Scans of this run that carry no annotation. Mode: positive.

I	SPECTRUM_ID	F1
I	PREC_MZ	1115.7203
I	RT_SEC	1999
463.158;65 805.789;55 807.712;1000 808.747;128 835.417;191 836.389;51 869.106;65 869.735;999 870.737;241 961.707;377
962.867;88 1005.956;58 1023.719;218 1097.702;650
END

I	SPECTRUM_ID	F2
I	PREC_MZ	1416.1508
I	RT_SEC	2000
331.104;34 485.149;35 609.298;44 891.798;187 892.717;63 983.863;90 984.795;29 1045.706;62 1046.862;31 1135.935;51
1137.067;57 1137.785;1000 1138.766;380 1139.844;39
END

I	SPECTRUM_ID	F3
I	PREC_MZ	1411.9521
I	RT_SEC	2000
485.337;36 605.366;43 855.461;57 891.775;165 892.724;48 983.934;61 984.995;30 1045.972;40 1133.814;195 1134.989;30
1137.741;1000 1138.911;237 1394.160;38 1395.340;34
END

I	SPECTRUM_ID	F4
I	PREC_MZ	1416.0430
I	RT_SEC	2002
331.132;34 485.017;36 609.383;39 891.695;220 892.800;69 983.824;75 984.891;31 1045.847;63 1135.850;58 1137.773;1000
1138.859;380 1139.834;37 1398.199;21
END

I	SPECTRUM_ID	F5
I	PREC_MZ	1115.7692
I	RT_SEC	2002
309.120;55 463.245;35 589.339;58 807.776;1000 808.887;85 835.459;247 869.719;954 870.686;229 961.756;348 962.589;47
1023.735;263 1024.607;53 1097.697;490 1098.769;67
END

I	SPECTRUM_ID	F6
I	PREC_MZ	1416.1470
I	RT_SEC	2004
330.968;34 485.090;23 609.451;39 763.582;24 829.758;23 891.779;178 892.847;59 983.869;79 984.805;23 1045.744;59
1135.848;61 1137.796;1000 1138.777;379 1139.783;46
END

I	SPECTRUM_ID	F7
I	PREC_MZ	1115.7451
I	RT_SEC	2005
309.128;86 463.285;53 807.734;869 808.781;178 835.487;88 869.687;1000 870.580;116 961.324;58 961.966;259 962.792;56
1023.648;200 1024.901;57 1079.699;51 1097.782;446
END

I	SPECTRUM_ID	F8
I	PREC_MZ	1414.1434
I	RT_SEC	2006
331.215;41 485.213;41 855.454;46 857.587;48 891.790;192 892.802;47 983.895;69 984.846;35 1133.745;115 1134.730;57
1135.840;150 1137.804;1000 1138.800;404 1139.796;56
END

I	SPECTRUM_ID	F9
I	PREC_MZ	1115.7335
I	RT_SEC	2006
309.194;74 589.421;50 807.694;969 808.699;96 835.497;222 869.714;1000 870.714;248 943.805;48 961.831;229 962.854;41
1023.789;337 1079.959;46 1097.743;557 1098.684;177
END

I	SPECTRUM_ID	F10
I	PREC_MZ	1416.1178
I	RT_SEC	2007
331.142;44 485.176;25 609.434;43 891.817;171 892.841;71 983.879;110 984.918;31 1045.781;55 1135.134;20 1135.803;47
1137.775;1000 1138.795;400 1139.781;70 1397.785;28
END

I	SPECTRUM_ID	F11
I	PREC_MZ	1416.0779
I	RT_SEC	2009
331.154;22 485.124;42 609.545;52 829.933;26 891.710;146 892.694;63 983.815;75 984.712;29 1045.825;47 1135.771;73
1137.760;1000 1138.853;431 1139.808;34
END

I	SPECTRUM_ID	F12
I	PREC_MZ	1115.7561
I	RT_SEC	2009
463.065;37 589.463;98 807.695;801 808.744;255 835.417;211 836.527;59 869.742;1000 870.783;228 961.686;327 962.968;86
1023.874;198 1024.710;63 1097.685;471 1098.785;126
END

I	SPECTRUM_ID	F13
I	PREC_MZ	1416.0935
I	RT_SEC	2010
331.104;45 485.146;31 857.656;46 891.693;164 892.827;76 983.823;65 984.790;38 1045.837;64 1134.576;23 1135.814;128
1137.776;1000 1138.924;434 1139.942;62 1398.262;46
END

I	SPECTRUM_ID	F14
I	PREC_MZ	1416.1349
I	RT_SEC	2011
331.055;36 485.113;24 609.378;31 829.881;26 857.579;27 891.723;194 892.902;54 983.790;82 984.847;27 1045.705;40
1135.804;77 1137.819;1000 1138.862;445 1139.739;67
END

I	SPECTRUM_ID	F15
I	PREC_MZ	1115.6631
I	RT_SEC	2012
291.101;52 463.120;62 807.695;789 808.724;246 835.399;237 836.424;52 869.694;1000 870.718;195 961.723;300 962.785;66
1023.614;188 1024.708;65 1097.727;457 1098.894;84
END

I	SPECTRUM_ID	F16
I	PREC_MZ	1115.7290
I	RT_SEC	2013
309.099;55 463.117;53 589.365;36 807.741;735 808.730;147 835.379;364 869.703;1000 870.692;179 961.715;306 962.750;51
1005.991;34 1023.720;172 1024.743;60 1097.762;408
END

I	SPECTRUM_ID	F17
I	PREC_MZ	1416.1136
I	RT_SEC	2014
331.081;46 485.193;36 609.311;40 891.768;216 892.849;69 983.856;104 984.913;41 1045.787;73 1134.800;61 1135.864;112
1137.197;136 1137.826;1000 1138.813;485 1139.851;80
END

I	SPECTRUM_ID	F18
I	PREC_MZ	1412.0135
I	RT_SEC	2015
485.149;37 605.361;73 855.530;83 887.763;41 891.795;145 892.869;55 983.787;95 1045.844;72 1131.626;112 1132.939;75
1133.743;301 1135.926;61 1137.860;1000 1138.710;268
END

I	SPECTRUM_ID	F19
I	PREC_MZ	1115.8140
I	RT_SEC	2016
309.186;74 463.117;60 589.488;61 807.770;1000 808.706;232 835.370;370 869.589;854 870.716;217 961.667;290 962.779;87
1023.197;82 1023.811;152 1097.789;497 1098.867;200
END

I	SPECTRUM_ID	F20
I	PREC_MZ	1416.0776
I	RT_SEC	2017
331.023;27 485.263;54 609.423;41 891.828;167 892.803;82 983.864;79 984.842;36 1045.820;55 1133.759;32 1134.739;58
1135.866;102 1137.818;1000 1138.783;513 1139.853;77
END

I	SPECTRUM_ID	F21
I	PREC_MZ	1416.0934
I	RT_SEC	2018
331.088;32 485.075;41 609.362;46 891.673;188 892.718;80 983.776;94 984.861;32 1045.896;49 1119.960;25 1134.750;62
1135.766;104 1137.795;1000 1138.833;443 1139.820;65
END

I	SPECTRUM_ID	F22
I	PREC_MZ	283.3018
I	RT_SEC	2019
67.163;278 69.193;734 84.283;602 97.027;237 153.378;369 163.379;361 237.139;1000
END

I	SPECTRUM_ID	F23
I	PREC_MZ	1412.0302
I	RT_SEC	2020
485.173;59 605.387;59 609.536;52 855.465;161 891.723;152 892.803;68 983.715;88 1131.744;106 1133.023;114 1133.678;352
1134.773;133 1135.759;83 1137.818;1000 1138.845;364
END

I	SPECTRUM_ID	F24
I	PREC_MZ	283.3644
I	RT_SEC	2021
96.055;501 121.150;357 122.102;193 126.127;521 135.129;138 149.101;1000 195.210;225 218.991;631
END

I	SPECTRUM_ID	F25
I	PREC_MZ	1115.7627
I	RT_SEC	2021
309.238;55 589.322;70 807.743;902 808.687;179 835.249;260 836.520;57 869.665;1000 870.725;303 961.664;293 962.709;166
1023.758;291 1024.725;116 1097.818;518 1098.772;56
END

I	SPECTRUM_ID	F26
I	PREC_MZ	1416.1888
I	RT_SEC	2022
331.005;38 485.217;36 609.407;41 763.408;22 891.695;148 892.818;69 983.855;70 984.864;31 1045.838;57 1134.504;37
1135.749;124 1137.809;1000 1138.800;512 1139.903;67
END

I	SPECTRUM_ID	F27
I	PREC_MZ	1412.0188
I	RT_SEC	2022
605.258;62 855.534;87 891.712;205 892.874;64 983.968;48 984.877;34 1045.902;50 1131.851;103 1132.809;53 1133.855;96
1135.691;65 1137.812;1000 1138.885;267 1394.269;42
END

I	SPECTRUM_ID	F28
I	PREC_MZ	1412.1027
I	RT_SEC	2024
330.936;40 485.208;39 605.471;57 855.370;35 891.851;130 892.887;50 983.846;96 984.931;39 1131.699;164 1132.997;58
1133.767;91 1134.698;36 1137.878;1000 1138.859;280
END

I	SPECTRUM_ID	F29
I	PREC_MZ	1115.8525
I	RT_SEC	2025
463.242;59 527.567;39 589.452;95 807.757;897 808.768;239 835.432;344 869.646;1000 870.692;260 961.718;349 962.714;108
1023.712;327 1024.734;63 1097.797;737 1098.926;68
END

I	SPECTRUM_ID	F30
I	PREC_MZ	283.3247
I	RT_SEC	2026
69.071;256 96.981;295 99.125;435 109.024;1000 121.112;687 179.121;773
END

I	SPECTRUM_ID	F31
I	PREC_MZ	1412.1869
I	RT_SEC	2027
331.153;43 485.156;34 605.463;54 829.771;32 855.513;108 891.785;195 892.739;33 983.964;80 1046.104;36 1131.664;148
1133.748;115 1135.814;47 1137.753;1000 1138.889;396
END

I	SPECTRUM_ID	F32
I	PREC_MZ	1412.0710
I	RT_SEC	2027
331.017;59 605.425;63 855.419;180 857.405;44 887.682;42 891.766;125 892.758;93 983.775;94 1131.743;156 1132.873;49
1133.769;379 1134.670;74 1137.820;1000 1138.844;381
END

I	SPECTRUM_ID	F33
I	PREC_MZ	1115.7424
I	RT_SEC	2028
309.090;83 589.461;51 807.676;1000 808.759;179 835.402;367 836.453;46 869.689;879 870.729;241 961.669;344 962.719;78
1023.896;330 1024.860;85 1097.761;516 1098.686;176
END

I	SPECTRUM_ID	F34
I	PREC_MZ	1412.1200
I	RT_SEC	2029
331.207;24 485.017;43 605.365;42 759.503;25 855.547;64 891.693;149 983.786;61 984.831;25 1045.809;45 1131.735;141
1133.907;129 1135.231;28 1137.803;1000 1138.891;221
END

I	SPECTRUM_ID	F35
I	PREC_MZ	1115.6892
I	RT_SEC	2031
309.104;55 589.374;59 807.648;763 808.791;108 835.569;432 836.481;69 869.770;1000 870.775;172 943.922;49 961.712;183
962.869;94 1023.786;320 1097.694;542 1098.819;151
END

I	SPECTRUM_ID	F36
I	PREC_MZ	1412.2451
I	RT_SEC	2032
485.138;58 605.470;39 855.481;56 891.788;126 983.808;74 984.957;45 1045.975;42 1131.796;151 1132.838;50 1133.708;149
1134.927;49 1135.901;42 1137.803;1000 1138.920;252
END

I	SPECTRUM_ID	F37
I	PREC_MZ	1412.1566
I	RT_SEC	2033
331.048;65 577.258;59 855.528;154 891.787;203 892.953;85 983.694;149 1045.921;72 1131.742;243 1133.030;170 1133.753;442
1134.766;120 1135.708;64 1137.813;1000 1138.961;467
END

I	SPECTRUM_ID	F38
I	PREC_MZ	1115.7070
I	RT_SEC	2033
309.009;94 463.215;71 807.659;760 808.766;155 835.451;257 836.428;115 869.738;1000 870.766;161 961.835;272 962.961;111
1023.585;250 1024.770;58 1097.615;565 1098.693;88
END

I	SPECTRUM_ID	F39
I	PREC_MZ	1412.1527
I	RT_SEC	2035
331.056;45 485.191;33 855.513;66 891.786;157 892.815;46 983.800;76 1045.757;58 1131.689;162 1132.904;92 1133.747;228
1134.756;51 1137.794;1000 1138.861;285 1393.955;36
END

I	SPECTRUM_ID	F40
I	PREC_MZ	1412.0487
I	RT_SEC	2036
577.217;76 605.394;82 855.517;156 891.787;203 892.837;98 983.816;91 1131.598;341 1133.051;173 1133.704;569 1134.758;182
1135.697;87 1137.821;1000 1138.865;591 1394.336;80
END

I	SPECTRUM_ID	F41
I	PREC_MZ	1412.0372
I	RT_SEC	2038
331.120;29 605.551;30 759.421;27 855.534;36 857.032;27 891.808;153 892.876;50 983.810;67 1131.748;97 1132.907;51
1133.920;39 1137.816;1000 1138.926;287 1394.250;26
END

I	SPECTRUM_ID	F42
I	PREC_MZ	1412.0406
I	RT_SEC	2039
331.148;82 577.208;80 605.300;80 855.421;303 891.754;226 892.821;78 983.788;91 1131.778;256 1132.966;229 1133.798;647
1134.767;214 1137.049;93 1137.819;1000 1138.876;469
END

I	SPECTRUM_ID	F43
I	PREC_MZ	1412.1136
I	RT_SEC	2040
331.117;54 855.598;105 891.775;215 892.802;68 983.931;82 1045.812;55 1131.044;47 1131.738;206 1133.099;125 1133.842;205
1134.957;78 1135.897;66 1137.845;1000 1138.856;353
END

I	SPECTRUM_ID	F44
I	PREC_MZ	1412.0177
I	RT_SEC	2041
331.128;80 577.056;90 855.446;369 856.522;69 891.796;199 892.927;101 1045.745;70 1131.628;395 1132.726;141 1133.813;703
1134.828;211 1135.751;89 1137.709;1000 1138.783;675
END

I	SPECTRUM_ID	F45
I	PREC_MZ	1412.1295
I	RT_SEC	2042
331.169;61 485.080;112 577.170;98 855.408;251 891.627;198 983.800;134 1131.732;386 1132.788;148 1133.856;764 1134.761;267
1135.782;97 1137.255;161 1137.864;1000 1138.943;559
END

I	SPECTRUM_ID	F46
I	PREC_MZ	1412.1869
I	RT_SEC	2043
331.221;32 485.160;56 605.367;49 855.489;76 891.657;155 892.778;41 983.966;82 1045.853;56 1131.648;197 1132.751;36
1133.873;220 1135.892;55 1137.780;1000 1138.786;341
END

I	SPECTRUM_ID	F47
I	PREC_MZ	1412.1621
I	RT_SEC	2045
605.367;57 855.492;97 891.723;177 892.768;43 983.867;93 1045.729;54 1130.988;54 1131.665;238 1132.949;95 1133.824;176
1134.846;104 1135.818;72 1137.719;1000 1138.896;367
END

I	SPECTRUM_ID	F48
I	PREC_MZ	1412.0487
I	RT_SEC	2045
485.137;36 577.182;37 605.347;55 855.462;85 891.723;226 892.725;48 983.771;104 1045.789;49 1130.775;75 1131.754;179
1132.816;61 1133.777;218 1137.740;1000 1138.902;257
END

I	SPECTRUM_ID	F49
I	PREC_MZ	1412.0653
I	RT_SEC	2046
331.161;69 577.145;152 855.543;269 856.649;102 891.715;186 892.827;88 1131.707;322 1132.727;283 1133.768;866 1134.810;236
1135.934;99 1137.152;68 1137.802;1000 1138.897;562
END

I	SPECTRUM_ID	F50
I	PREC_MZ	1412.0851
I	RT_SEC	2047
331.112;56 605.488;46 855.610;115 891.717;123 892.871;80 983.941;76 1045.771;45 1131.685;278 1132.909;127 1133.829;203
1134.972;62 1135.868;50 1137.820;1000 1138.907;267
END

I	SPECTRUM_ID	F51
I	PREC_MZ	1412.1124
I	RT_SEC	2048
331.103;85 577.270;95 609.373;79 855.439;323 891.855;184 983.736;106 1131.205;104 1131.840;311 1132.911;230 1133.746;765
1134.733;215 1135.752;75 1137.812;1000 1138.854;617
END

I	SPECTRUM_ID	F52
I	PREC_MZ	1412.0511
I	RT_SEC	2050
605.468;65 855.472;105 891.799;243 892.846;55 983.769;94 1045.786;55 1130.775;70 1131.808;323 1132.810;126 1133.656;340
1134.726;115 1137.178;68 1137.846;1000 1138.892;281
END

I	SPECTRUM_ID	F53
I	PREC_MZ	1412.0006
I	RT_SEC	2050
331.154;113 577.290;144 855.454;288 856.670;96 891.745;258 892.785;98 983.844;114 1130.702;171 1131.736;474 1132.831;323
1133.776;967 1134.776;386 1137.785;1000 1138.827;844
END

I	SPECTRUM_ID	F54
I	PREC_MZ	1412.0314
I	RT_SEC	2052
331.124;44 605.376;57 855.564;54 891.779;193 892.796;42 983.804;60 1045.875;70 1130.945;59 1131.842;105 1132.829;43
1133.771;105 1135.860;58 1137.877;1000 1138.983;341
END

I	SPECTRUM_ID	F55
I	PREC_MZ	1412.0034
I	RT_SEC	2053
331.122;63 605.408;62 855.581;107 891.774;136 892.802;57 983.767;79 1131.052;125 1131.738;261 1132.830;110 1133.828;330
1134.910;84 1135.853;47 1137.800;1000 1138.877;316
END

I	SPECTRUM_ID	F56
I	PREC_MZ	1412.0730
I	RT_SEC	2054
331.121;92 577.162;109 855.453;258 856.473;100 891.841;182 892.918;92 983.941;123 1130.920;118 1131.727;406 1132.726;242
1133.711;876 1134.806;246 1137.824;1000 1138.915;598
END

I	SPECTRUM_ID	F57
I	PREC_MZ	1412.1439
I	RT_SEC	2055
605.455;66 855.414;111 891.891;159 892.987;61 983.783;58 984.939;59 1130.885;77 1131.719;343 1132.662;119 1133.757;367
1134.808;92 1135.894;71 1137.836;1000 1138.847;326
END

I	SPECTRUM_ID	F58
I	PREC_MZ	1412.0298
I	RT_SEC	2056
577.240;98 609.414;141 853.499;93 855.491;354 891.792;222 892.895;128 983.925;112 1130.752;135 1131.679;688 1133.103;585
1133.754;684 1134.794;322 1137.838;1000 1138.939;784
END

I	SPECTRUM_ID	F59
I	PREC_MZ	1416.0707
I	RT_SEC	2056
331.135;38 485.159;35 609.356;56 891.776;175 892.870;66 983.922;69 1045.681;47 1134.062;78 1134.802;114 1135.773;140
1137.003;77 1137.920;1000 1138.872;457 1139.849;77
END

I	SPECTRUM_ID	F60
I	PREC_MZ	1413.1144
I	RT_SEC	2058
331.009;112 855.384;232 891.791;208 892.812;112 983.818;78 984.970;74 1131.698;167 1132.842;267 1133.727;627 1134.747;264
1135.806;98 1137.771;1000 1138.846;594 1139.822;127
END

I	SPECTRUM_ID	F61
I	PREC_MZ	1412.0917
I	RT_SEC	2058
331.105;58 605.456;65 855.473;88 891.669;164 983.854;106 1045.814;74 1130.762;91 1131.764;212 1132.687;107 1133.707;227
1134.776;64 1135.799;70 1137.795;1000 1138.892;275
END

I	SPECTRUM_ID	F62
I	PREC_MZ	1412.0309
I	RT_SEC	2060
605.304;78 855.354;218 857.546;60 891.721;165 983.879;60 1045.725;72 1130.639;97 1131.729;355 1132.736;148 1133.739;455
1134.844;145 1135.827;74 1137.742;1000 1138.863;250
END

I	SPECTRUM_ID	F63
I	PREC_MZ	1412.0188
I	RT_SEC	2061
331.120;61 577.172;54 855.506;120 891.697;191 892.711;57 983.796;79 1130.705;166 1131.690;342 1132.710;118 1133.868;326
1134.903;77 1135.978;88 1137.783;1000 1138.750;249
END

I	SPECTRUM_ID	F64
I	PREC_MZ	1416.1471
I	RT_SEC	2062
331.153;31 485.112;42 609.502;28 857.575;31 891.759;174 892.862;43 983.843;69 984.913;33 1045.818;47 1134.752;38
1135.799;133 1137.803;1000 1138.850;361 1139.861;62
END

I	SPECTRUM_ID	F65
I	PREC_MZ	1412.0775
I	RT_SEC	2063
485.117;81 577.133;90 855.446;167 857.589;91 891.723;181 892.875;68 1130.735;79 1131.678;382 1132.733;214 1133.731;466
1134.760;132 1135.764;93 1137.728;1000 1138.840;412
END

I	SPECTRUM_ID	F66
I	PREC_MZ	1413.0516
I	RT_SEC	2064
331.003;127 855.699;198 857.450;111 887.612;116 891.748;211 1131.668;235 1132.719;272 1133.799;799 1134.796;418 1135.790;132
1137.198;112 1137.807;1000 1138.815;724 1139.874;187
END

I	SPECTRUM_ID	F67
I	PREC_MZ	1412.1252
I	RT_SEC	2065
577.290;70 855.519;190 891.720;200 892.715;106 983.885;108 1130.936;91 1131.724;502 1132.730;144 1133.721;361 1134.818;121
1135.857;88 1137.181;136 1137.888;1000 1138.964;323
END

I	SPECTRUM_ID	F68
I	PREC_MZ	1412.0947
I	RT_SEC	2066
577.321;166 609.474;93 855.444;414 856.530;173 857.652;97 891.913;119 1130.934;141 1131.823;553 1132.949;455 1133.758;783
1134.729;365 1135.859;114 1137.870;1000 1138.869;797
END

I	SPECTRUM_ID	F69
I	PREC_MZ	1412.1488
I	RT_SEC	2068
331.192;59 485.118;77 609.508;101 855.481;224 891.808;194 1045.661;69 1130.987;107 1131.726;354 1132.809;216 1133.738;474
1134.744;114 1135.813;71 1137.741;1000 1138.835;323
END

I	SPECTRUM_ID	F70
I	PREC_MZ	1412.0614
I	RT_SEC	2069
577.108;122 609.484;113 855.518;467 856.492;123 891.768;160 983.845;132 1130.944;123 1131.711;444 1132.803;343 1133.743;959
1134.763;427 1135.830;151 1137.746;1000 1138.916;535
END

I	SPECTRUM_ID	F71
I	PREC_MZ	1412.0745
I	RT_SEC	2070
577.266;98 605.474;69 609.255;84 855.470;186 856.435;70 891.786;193 1130.849;82 1131.784;450 1132.833;183 1133.812;593
1134.702;165 1135.591;65 1137.872;1000 1138.976;376
END

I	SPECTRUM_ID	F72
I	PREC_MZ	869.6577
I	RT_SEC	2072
211.038;71 217.036;180 235.101;733 319.361;99 338.385;95 357.424;304 435.412;302 436.372;103 515.413;164 516.445;71
571.425;1000 572.547;223 589.474;579 590.277;80
END

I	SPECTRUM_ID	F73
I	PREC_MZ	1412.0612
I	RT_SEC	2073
577.274;138 855.549;290 856.594;142 891.765;208 892.901;140 1129.892;97 1130.961;116 1131.812;383 1132.751;259 1133.726;1000
1134.718;415 1135.721;155 1137.811;883 1138.884;567
END

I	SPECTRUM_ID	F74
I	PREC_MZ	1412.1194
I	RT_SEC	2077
331.177;80 577.278;93 609.358;88 855.430;353 856.516;81 891.725;156 983.959;90 1131.737;489 1132.919;275 1133.811;632
1134.738;210 1135.814;120 1137.852;1000 1138.912;377
END

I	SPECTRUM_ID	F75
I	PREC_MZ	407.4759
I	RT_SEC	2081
360.380;1000
END

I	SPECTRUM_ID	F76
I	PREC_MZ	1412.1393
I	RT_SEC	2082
605.501;61 609.435;83 853.458;70 855.424;313 891.795;164 892.870;66 983.593;63 1131.727;438 1132.812;161 1133.813;603
1134.745;119 1135.826;84 1137.787;1000 1138.852;193
END

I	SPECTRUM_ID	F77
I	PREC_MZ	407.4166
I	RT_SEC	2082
360.398;1000 361.467;237 362.511;24
END

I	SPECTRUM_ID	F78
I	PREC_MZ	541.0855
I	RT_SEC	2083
133.153;154 177.176;149 221.279;249 273.785;159 333.776;129 355.773;251 377.938;225 385.243;165 399.865;151 406.291;762
406.895;195 414.810;1000 497.175;176 518.946;151
END

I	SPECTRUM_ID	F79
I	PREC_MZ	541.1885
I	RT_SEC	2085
133.143;133 177.139;111 221.256;203 229.750;162 265.240;103 273.846;101 333.840;92 341.323;140 355.856;204 377.767;91
406.286;384 406.954;138 415.017;1000 519.189;110
END

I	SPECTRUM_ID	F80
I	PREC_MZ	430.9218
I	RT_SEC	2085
226.983;129 295.016;156 356.184;57 362.950;1000 364.065;64 366.432;29 383.263;27 384.333;34 412.227;72 413.215;32
END

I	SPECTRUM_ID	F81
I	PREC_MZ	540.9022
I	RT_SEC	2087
133.095;142 177.196;105 207.759;121 221.195;229 251.733;145 265.252;129 273.877;146 333.950;110 341.259;134 355.991;327
377.822;115 385.427;123 414.999;1000 519.070;142
END

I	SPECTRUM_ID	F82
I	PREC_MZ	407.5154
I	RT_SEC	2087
360.382;1000 361.413;225
END

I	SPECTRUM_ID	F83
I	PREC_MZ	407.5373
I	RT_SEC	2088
360.392;1000
END

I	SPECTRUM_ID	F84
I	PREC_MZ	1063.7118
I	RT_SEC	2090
265.172;359 309.192;675 353.304;520 385.313;1000 441.479;533 485.273;495 529.365;301 573.327;324 811.553;543 931.655;287
932.616;274 975.798;712 1019.756;658 1020.920;249
END

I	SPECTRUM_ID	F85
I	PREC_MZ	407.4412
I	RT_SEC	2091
360.394;1000 361.436;226 362.435;31
END

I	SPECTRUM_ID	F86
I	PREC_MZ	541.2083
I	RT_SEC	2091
133.103;105 177.183;112 199.252;103 221.116;219 265.332;120 355.988;287 385.312;170 399.862;132 406.281;515 406.948;212
415.025;1000 416.020;118 497.135;122 518.821;112
END

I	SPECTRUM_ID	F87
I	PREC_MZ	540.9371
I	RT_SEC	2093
133.156;144 229.756;361 251.775;145 265.280;161 273.724;140 355.709;262 377.877;210 385.216;200 399.828;136 406.437;1000
414.825;990 415.471;438 497.024;165 519.137;154
END

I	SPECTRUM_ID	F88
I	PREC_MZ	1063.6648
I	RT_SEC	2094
265.017;445 309.227;767 355.162;306 385.045;721 397.125;483 485.256;626 529.262;1000 573.474;799 623.586;355 649.276;330
811.473;543 957.923;319 975.870;793 1019.731;391
END

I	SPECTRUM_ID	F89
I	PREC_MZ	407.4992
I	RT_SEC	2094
360.414;1000 361.434;225 362.435;30
END

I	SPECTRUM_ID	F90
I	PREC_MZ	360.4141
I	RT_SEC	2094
343.184;1000
END

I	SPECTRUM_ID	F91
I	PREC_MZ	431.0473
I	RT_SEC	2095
226.984;131 294.970;141 356.395;29 362.937;1000 363.928;43 366.264;27 383.351;37 411.412;24 412.184;79 413.183;37
END

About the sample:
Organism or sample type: Natrarchaeobius chitinivorans
Instrument: LTQ XL
Sample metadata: material: archaeal biomass lipid extract; setting: hypersaline lake isolate
Study: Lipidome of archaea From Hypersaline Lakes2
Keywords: amylolytic natronoarchaea, sulfur-respiring haloarchaea, hypersaline lakes, lipids, archaea
Repository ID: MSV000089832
